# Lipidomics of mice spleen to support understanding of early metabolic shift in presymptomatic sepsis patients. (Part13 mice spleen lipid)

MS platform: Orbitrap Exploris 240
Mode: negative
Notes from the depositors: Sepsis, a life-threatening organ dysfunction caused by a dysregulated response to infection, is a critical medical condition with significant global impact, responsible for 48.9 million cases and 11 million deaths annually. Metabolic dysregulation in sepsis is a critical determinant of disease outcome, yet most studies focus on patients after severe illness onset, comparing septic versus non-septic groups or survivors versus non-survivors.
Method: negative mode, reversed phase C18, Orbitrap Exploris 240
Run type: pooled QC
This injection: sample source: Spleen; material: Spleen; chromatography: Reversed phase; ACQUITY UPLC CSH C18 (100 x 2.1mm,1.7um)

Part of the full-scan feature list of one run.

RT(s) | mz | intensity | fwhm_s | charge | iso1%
877 | 1382.302 | 1.2e6 | 3 | 1 | 108
877 | 1381.304 | 7.6e5 | 3 | - | -
877 | 1301.244 | 7.2e5 | 6 | 1 | 103
877 | 339.200 | 2.7e5 | 388 | - | -
878 | 1224.229 | 7.3e5 | 5 | 1 | 118
878 | 1223.229 | 5.2e5 | 6 | - | -
880 | 680.619 | 1.9e6 | 4 | 1 | 35
880 | 1247.305 | 7.0e5 | 4 | - | -
880 | 378.918 | 6.3e5 | 43 | - | -
880 | 1482.342 | 6.0e5 | 4 | 1 | 104
880 | 670.591 | 3.9e5 | 4 | - | -
881 | 241.056 | 2.1e6 | 4 | - | -
881 | 387.097 | 1.4e6 | 4 | 1 | 34
881 | 298.047 | 1.4e6 | 3 | - | -
881 | 951.234 | 8.9e5 | 5 | 1 | 93
881 | 1099.273 | 8.9e5 | 4 | 1 | 88
881 | 1472.610 | 8.6e5 | 3 | - | -
881 | 299.044 | 7.8e5 | 4 | - | -
881 | 877.214 | 7.2e5 | 4 | 1 | 75
881 | 1469.125 | 5.1e5 | 3 | 2 | 132
881 | 1473.118 | 4.5e5 | 5 | 1 | 74
881 | 1026.251 | 4.3e5 | 5 | - | -
881 | 1495.361 | 4.0e5 | 5 | 1 | 99
881 | 514.893 | 3.6e5 | 8 | - | -
881 | 1471.678 | 3.5e5 | 3 | - | -
881 | 1387.276 | 3.4e5 | 3 | - | -
881 | 288.937 | 3.2e5 | 6 | - | -
881 | 367.848 | 2.9e5 | 3 | - | -
881 | 582.880 | 2.8e5 | 6 | - | -
882 | 1173.289 | 2.6e6 | 4 | 1 | 106
882 | 1237.146 | 9.7e5 | 5 | - | -
882 | 1223.131 | 9.3e5 | 4 | - | -
882 | 1248.307 | 8.8e5 | 4 | 1 | 98
882 | 1235.148 | 8.6e5 | 5 | - | -
882 | 310.931 | 5.7e5 | 35 | - | -
882 | 1382.219 | 5.2e5 | 36 | 1 | 52
882 | 1379.227 | 4.3e5 | 42 | 1 | 103
882 | 1265.141 | 3.8e5 | 4 | - | -
882 | 789.144 | 3.6e5 | 8 | - | -
882 | 1145.098 | 3.3e5 | 5 | 1 | 105
882 | 894.156 | 3.1e5 | 8 | - | -
882 | 1385.274 | 2.9e5 | 3 | - | -
882 | 1148.096 | 2.7e5 | 3 | - | -
882 | 203.087 | 8.3e5 | 5 | - | -
882 | 1313.185 | 7.0e5 | 5 | 1 | 52
882 | 203.074 | 4.1e5 | 5 | - | -
882 | 790.144 | 3.3e5 | 5 | 1 | 73
884 | 1453.261 | 5.2e5 | 8 | 1 | 80
885 | 1374.246 | 3.7e5 | 7 | 1 | 128
885 | 1313.206 | 3.9e5 | 7 | 1 | 69
886 | 1499.159 | 4.7e5 | 8 | - | -
887 | 206.973 | 7.4e5 | 10 | - | -
887 | 1433.212 | 3.1e5 | 16 | 1 | 136
889 | 1173.290 | 1.0e6 | 5 | 1 | 102
889 | 1301.245 | 7.3e5 | 9 | 1 | 110
889 | 567.089 | 3.6e5 | 5 | 1 | 40
889 | 1225.226 | 8.8e5 | 8 | 1 | 93
889 | 1223.229 | 5.6e5 | 8 | 1 | 113
889 | 1277.300 | 3.0e5 | 4 | 1 | 124
890 | 1416.229 | 5.5e5 | 3 | 1 | 105
890 | 1414.232 | 3.0e5 | 3 | 1 | 90
890 | 1426.250 | 2.6e5 | 3 | 1 | 83
891 | 875.145 | 8.2e5 | 7 | 1 | 86
891 | 803.105 | 7.8e5 | 7 | 1 | 77
891 | 1285.194 | 7.3e5 | 10 | 1 | 90
891 | 1406.327 | 7.2e5 | 3 | 1 | 108
891 | 1405.327 | 4.9e5 | 3 | - | -
891 | 996.078 | 2.7e5 | 7 | 1 | 97
891 | 1288.193 | 2.6e5 | 10 | 1 | 69
891 | 1085.128 | 1.6e6 | 6 | 1 | 105
891 | 1176.179 | 1.2e6 | 7 | - | -
891 | 1088.127 | 1.1e6 | 6 | 1 | 58
891 | 1439.193 | 1.1e6 | 22 | - | -
891 | 1179.176 | 7.0e5 | 5 | - | -
891 | 1118.210 | 3.7e5 | 5 | - | -
891 | 1204.174 | 2.7e5 | 6 | 1 | 115
892 | 1025.162 | 1.3e6 | 8 | - | -
892 | 1455.319 | 6.0e5 | 3 | 1 | 120
892 | 1373.148 | 2.8e5 | 4 | 1 | 48
893 | 240.058 | 1.1e6 | 4 | 1 | 7
893 | 1248.307 | 9.7e5 | 4 | 1 | 103
893 | 951.233 | 7.9e5 | 5 | 1 | 92
893 | 241.056 | 7.5e5 | 5 | - | -
893 | 298.046 | 7.4e5 | 5 | - | -
893 | 1025.252 | 6.1e5 | 5 | 1 | 97
893 | 1247.306 | 5.9e5 | 5 | - | -
893 | 299.043 | 5.4e5 | 4 | - | -
893 | 1322.328 | 5.4e5 | 5 | 1 | 106
893 | 877.214 | 4.3e5 | 4 | 1 | 69
893 | 1321.328 | 3.5e5 | 5 | - | -
894 | 1488.285 | 6.5e5 | 13 | 1 | 124
894 | 1487.286 | 4.1e5 | 13 | - | -
895 | 684.606 | 8.9e5 | 4 | 1 | 55
895 | 711.625 | 3.4e5 | 5 | 1 | 52
895 | 1440.193 | 1.2e6 | 22 | 1 | 123
898 | 1451.262 | 3.1e5 | 9 | 1 | 143
898 | 461.116 | 7.9e5 | 5 | 1 | 39
898 | 1225.226 | 4.9e5 | 5 | 1 | 86
898 | 1301.245 | 4.4e5 | 5 | 1 | 115
898 | 1242.279 | 3.8e5 | 4 | 1 | 93
